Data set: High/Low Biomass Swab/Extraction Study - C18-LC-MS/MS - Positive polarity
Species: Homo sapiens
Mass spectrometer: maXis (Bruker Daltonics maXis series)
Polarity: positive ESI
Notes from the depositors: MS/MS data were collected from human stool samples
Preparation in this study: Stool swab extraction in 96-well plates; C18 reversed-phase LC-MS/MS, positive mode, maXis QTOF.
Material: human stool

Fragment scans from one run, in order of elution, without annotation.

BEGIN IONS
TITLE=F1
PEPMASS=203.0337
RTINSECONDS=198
84.959 55
97.990 64
101.948 59
105.037 63
130.082 53
132.035 63
143.999 100
145.014 63
169.026 73
179.979 71
END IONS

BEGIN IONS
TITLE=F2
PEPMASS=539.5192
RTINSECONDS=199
321.932 49
337.097 32
395.481 76
395.984 34
480.475 36
495.978 36
498.492 100
507.505 64
508.498 34
510.002 38
END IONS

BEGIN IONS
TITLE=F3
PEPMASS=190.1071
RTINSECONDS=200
98.969 27
130.088 79
149.967 63
154.969 36
159.078 27
160.971 29
165.992 32
166.982 27
167.951 49
167.976 100
END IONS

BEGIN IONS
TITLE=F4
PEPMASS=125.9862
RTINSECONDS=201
84.959 100
84.977 32
85.112 14
85.965 25
105.999 2
108.923 29
115.047 28
124.052 34
125.989 27
END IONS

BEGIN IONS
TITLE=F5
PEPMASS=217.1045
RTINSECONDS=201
105.034 21
151.983 23
158.080 45
191.108 28
194.000 29
198.053 20
199.061 21
200.022 17
215.024 23
217.105 100
END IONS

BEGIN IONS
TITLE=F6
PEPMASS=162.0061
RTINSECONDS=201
93.038 40
103.961 31
119.954 35
127.039 31
139.984 31
143.997 51
145.105 35
149.062 36
151.062 100
151.103 45
END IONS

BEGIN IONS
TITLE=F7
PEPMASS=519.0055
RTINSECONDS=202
171.004 64
185.952 59
318.919 60
412.210 65
446.101 67
489.483 66
498.489 94
502.316 68
507.492 100
507.995 63
END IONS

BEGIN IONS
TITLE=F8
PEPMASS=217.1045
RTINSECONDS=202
125.990 14
128.976 15
157.971 20
165.046 17
169.103 16
174.997 15
176.956 15
183.022 16
195.048 15
217.106 100
END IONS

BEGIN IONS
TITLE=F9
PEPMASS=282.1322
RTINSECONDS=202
97.998 46
129.096 74
166.097 50
177.115 40
182.976 51
186.111 100
200.129 71
224.091 55
226.898 58
272.286 46
END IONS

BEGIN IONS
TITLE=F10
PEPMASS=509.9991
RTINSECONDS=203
219.066 57
320.889 62
338.102 63
352.884 62
364.200 59
441.101 87
469.108 63
498.128 67
498.493 100
507.221 57
END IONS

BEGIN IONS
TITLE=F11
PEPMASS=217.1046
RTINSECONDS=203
97.989 30
105.033 34
106.042 30
126.997 32
131.002 29
141.053 37
142.089 32
176.093 34
215.091 36
217.104 100
END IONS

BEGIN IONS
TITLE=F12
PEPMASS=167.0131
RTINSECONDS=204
84.961 86
93.007 35
98.956 34
102.971 35
125.986 100
127.870 26
142.963 29
143.997 28
158.044 28
162.012 37
END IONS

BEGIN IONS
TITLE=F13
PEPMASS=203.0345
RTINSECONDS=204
84.962 53
97.990 48
143.996 100
145.995 48
159.085 65
160.951 73
173.090 52
174.091 52
175.028 54
196.994 48
END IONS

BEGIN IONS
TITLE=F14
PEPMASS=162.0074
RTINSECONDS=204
101.951 51
121.039 51
121.070 49
131.057 58
137.058 57
139.982 100
143.991 51
146.938 45
151.064 46
162.006 99
END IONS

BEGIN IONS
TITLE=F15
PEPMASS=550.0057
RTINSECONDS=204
213.078 63
332.888 53
337.072 52
364.701 63
395.479 100
423.099 52
430.274 56
510.495 57
520.040 61
526.986 57
END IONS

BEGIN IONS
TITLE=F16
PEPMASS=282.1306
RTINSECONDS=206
101.057 86
126.102 50
158.957 51
167.144 51
169.082 63
186.114 100
226.060 50
235.050 53
243.042 59
278.074 49
END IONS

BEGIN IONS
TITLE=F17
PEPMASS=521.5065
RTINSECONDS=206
229.920 43
323.816 27
358.929 29
423.418 26
442.496 30
449.529 36
479.408 32
498.492 100
504.475 26
507.504 52
END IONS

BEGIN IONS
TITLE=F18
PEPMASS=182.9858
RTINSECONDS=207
97.970 100
110.101 43
125.968 49
136.077 46
141.960 63
152.040 54
159.967 72
160.991 50
163.054 45
172.068 46
END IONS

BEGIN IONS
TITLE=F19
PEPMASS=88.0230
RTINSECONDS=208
87.004 78
88.023 100
END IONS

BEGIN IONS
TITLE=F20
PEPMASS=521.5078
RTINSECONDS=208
127.048 47
153.983 41
172.097 40
377.013 41
383.102 38
450.136 39
470.918 43
491.255 40
498.493 100
507.495 76
END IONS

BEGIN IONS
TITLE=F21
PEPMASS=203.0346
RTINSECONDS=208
97.994 53
101.950 83
143.998 100
161.979 88
162.009 70
163.977 38
173.071 56
178.999 68
180.016 41
189.980 49
END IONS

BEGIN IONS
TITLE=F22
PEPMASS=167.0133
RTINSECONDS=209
84.961 94
105.031 56
108.944 61
123.031 62
125.987 100
143.003 69
143.997 92
149.961 57
156.026 60
164.061 58
END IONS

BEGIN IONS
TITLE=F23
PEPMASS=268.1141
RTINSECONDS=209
85.099 54
167.901 38
172.103 68
186.111 100
198.966 38
223.054 40
229.213 50
256.970 58
259.058 43
268.115 85
END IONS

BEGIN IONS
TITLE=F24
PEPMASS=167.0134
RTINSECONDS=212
84.961 100
97.969 35
102.975 35
124.090 43
125.093 42
125.986 82
139.993 35
143.998 50
156.050 32
164.069 37
END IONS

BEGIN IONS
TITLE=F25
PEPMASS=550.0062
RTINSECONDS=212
328.758 59
331.811 52
380.697 54
390.068 69
448.076 54
451.487 91
451.991 52
518.998 100
519.498 89
526.990 73
END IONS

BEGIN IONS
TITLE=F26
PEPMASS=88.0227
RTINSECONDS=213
78.005 100
79.517 89
84.960 65
88.022 88
END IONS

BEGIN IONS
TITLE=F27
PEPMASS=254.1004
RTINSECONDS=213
84.048 29
161.052 27
164.107 29
172.095 59
194.074 26
194.119 40
194.945 26
206.919 28
243.153 26
254.103 100
END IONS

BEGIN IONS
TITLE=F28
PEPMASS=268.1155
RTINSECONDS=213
86.061 72
119.993 74
186.111 68
203.025 74
215.042 57
229.213 61
245.055 57
258.102 100
265.096 72
268.118 94
END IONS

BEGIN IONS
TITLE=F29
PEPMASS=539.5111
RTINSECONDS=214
196.910 26
225.164 20
261.133 21
377.686 21
423.922 22
451.484 22
498.495 100
498.997 46
507.491 62
510.001 54
END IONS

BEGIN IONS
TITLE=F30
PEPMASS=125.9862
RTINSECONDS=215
80.974 23
84.959 100
102.970 24
103.108 11
109.075 26
118.002 7
125.988 28
END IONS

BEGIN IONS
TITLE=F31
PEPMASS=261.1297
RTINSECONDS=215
101.063 17
133.033 17
136.084 13
143.994 17
145.005 12
149.108 11
168.971 13
193.043 13
207.992 12
261.130 100
END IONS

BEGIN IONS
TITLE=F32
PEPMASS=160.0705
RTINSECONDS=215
97.967 100
101.951 68
116.000 43
117.035 65
119.982 56
128.002 38
134.978 51
143.067 38
149.043 74
149.062 48
END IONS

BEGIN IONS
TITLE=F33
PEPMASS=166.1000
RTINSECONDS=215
84.048 26
84.934 32
84.960 46
116.964 29
120.078 26
125.021 30
125.986 100
131.009 36
143.994 49
166.099 65
END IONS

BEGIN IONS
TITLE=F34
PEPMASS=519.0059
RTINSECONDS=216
235.986 55
239.032 52
280.083 47
415.081 48
438.707 58
489.979 61
498.501 82
499.000 100
507.499 92
517.218 50
END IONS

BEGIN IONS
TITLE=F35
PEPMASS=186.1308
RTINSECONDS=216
93.072 17
99.062 20
113.960 16
127.093 18
145.105 34
162.001 23
163.115 100
164.115 21
181.124 44
186.130 52
END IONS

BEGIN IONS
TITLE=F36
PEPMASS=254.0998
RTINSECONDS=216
89.065 36
172.094 100
192.083 36
196.102 48
212.093 29
215.129 33
233.118 34
239.160 33
242.004 30
254.104 86
END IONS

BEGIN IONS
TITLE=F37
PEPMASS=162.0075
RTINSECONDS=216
105.045 26
119.974 34
129.028 50
130.062 31
139.982 100
140.028 30
143.994 26
149.060 33
151.083 35
162.004 53
END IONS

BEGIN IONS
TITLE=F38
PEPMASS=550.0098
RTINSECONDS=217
115.956 51
229.924 84
319.001 51
353.205 52
366.404 57
377.995 78
433.683 54
510.490 50
519.004 53
526.987 100
END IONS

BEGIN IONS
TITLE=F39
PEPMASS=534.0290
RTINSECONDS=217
132.990 56
279.162 41
322.083 40
337.101 74
487.092 51
492.001 42
492.305 43
502.009 45
511.022 100
511.502 41
END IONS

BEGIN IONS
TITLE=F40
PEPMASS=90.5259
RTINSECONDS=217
79.017 66
82.019 24
87.004 26
88.023 100
END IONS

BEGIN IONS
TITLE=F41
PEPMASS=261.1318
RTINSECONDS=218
157.989 18
162.006 23
180.022 21
188.130 21
197.008 17
203.037 21
206.061 22
230.029 21
240.029 20
261.130 100
END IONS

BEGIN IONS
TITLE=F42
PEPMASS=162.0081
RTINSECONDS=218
98.959 66
105.035 92
128.051 58
139.981 100
140.037 62
140.987 56
143.999 51
151.067 56
152.060 64
162.007 46
END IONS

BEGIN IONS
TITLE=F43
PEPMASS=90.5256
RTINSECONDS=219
79.017 61
79.107 6
87.004 17
88.003 18
88.022 100
89.020 13
END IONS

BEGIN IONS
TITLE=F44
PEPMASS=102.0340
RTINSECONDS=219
79.018 74
79.077 4
80.016 7
87.889 4
88.023 100
89.959 4
91.029 8
92.013 4
97.028 14
100.028 10
END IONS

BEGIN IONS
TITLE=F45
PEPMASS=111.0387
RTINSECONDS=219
79.017 75
87.004 52
88.024 92
89.024 35
89.934 34
94.913 27
97.026 100
99.011 31
100.010 23
111.035 34
END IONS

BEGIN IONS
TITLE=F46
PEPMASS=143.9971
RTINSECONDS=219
84.960 69
96.108 55
97.994 38
102.014 35
104.009 90
117.052 33
122.016 37
125.987 100
127.975 34
143.995 96
END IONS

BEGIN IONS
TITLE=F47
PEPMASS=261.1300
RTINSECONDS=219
113.058 27
144.099 26
197.016 23
203.035 46
216.865 23
221.995 27
225.137 23
247.085 28
259.122 24
261.130 100
END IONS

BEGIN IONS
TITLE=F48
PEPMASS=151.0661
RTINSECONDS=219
107.092 48
110.009 62
116.964 56
124.087 58
128.020 100
129.876 50
137.058 59
140.061 53
140.963 43
141.959 50
END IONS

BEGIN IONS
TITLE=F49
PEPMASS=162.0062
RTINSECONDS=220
84.958 100
119.041 46
128.049 43
131.052 46
138.984 43
139.053 60
139.986 86
140.060 57
143.991 55
162.005 61
END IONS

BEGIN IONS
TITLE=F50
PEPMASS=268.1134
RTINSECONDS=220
101.952 77
171.993 83
172.095 88
182.952 71
206.973 100
235.974 80
247.044 72
251.126 97
265.077 80
268.115 89
END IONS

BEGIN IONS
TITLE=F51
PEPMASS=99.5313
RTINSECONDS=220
79.017 100
82.996 39
85.029 40
87.006 16
88.023 53
88.094 13
88.974 11
97.027 94
END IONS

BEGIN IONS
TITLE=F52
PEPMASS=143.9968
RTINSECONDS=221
82.996 42
98.979 57
99.062 44
104.007 43
121.963 44
122.020 100
125.094 44
131.968 42
131.976 46
133.019 47
END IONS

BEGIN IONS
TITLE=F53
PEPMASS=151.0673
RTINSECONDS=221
89.058 86
108.004 100
110.011 83
110.040 84
128.019 83
128.058 89
129.023 87
133.975 79
134.978 94
147.030 90
END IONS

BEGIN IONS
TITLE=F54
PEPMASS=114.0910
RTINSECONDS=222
108.068 11
114.092 100
END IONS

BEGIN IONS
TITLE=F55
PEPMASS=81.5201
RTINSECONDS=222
75.010 37
79.019 100
79.515 38
END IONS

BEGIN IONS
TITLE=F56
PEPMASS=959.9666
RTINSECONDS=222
497.125 44
513.928 49
661.137 46
762.982 45
785.336 48
825.473 45
854.728 47
867.265 70
875.117 42
959.959 100
END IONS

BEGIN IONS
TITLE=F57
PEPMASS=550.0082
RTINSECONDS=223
115.960 79
116.966 64
133.967 65
334.224 58
335.195 60
519.003 82
525.987 74
526.983 100
527.488 66
542.716 78
END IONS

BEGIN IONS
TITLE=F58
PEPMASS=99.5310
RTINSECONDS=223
88.024 100
97.030 46
END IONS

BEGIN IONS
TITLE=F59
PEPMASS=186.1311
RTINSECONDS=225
88.046 34
107.049 32
116.970 49
127.094 100
145.107 80
162.009 34
163.116 96
181.123 66
182.127 39
186.130 62
END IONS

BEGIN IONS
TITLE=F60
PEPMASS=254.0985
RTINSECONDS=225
87.044 27
117.994 31
125.026 29
172.097 100
186.110 27
187.942 34
195.003 28
237.084 28
237.222 27
254.097 74
END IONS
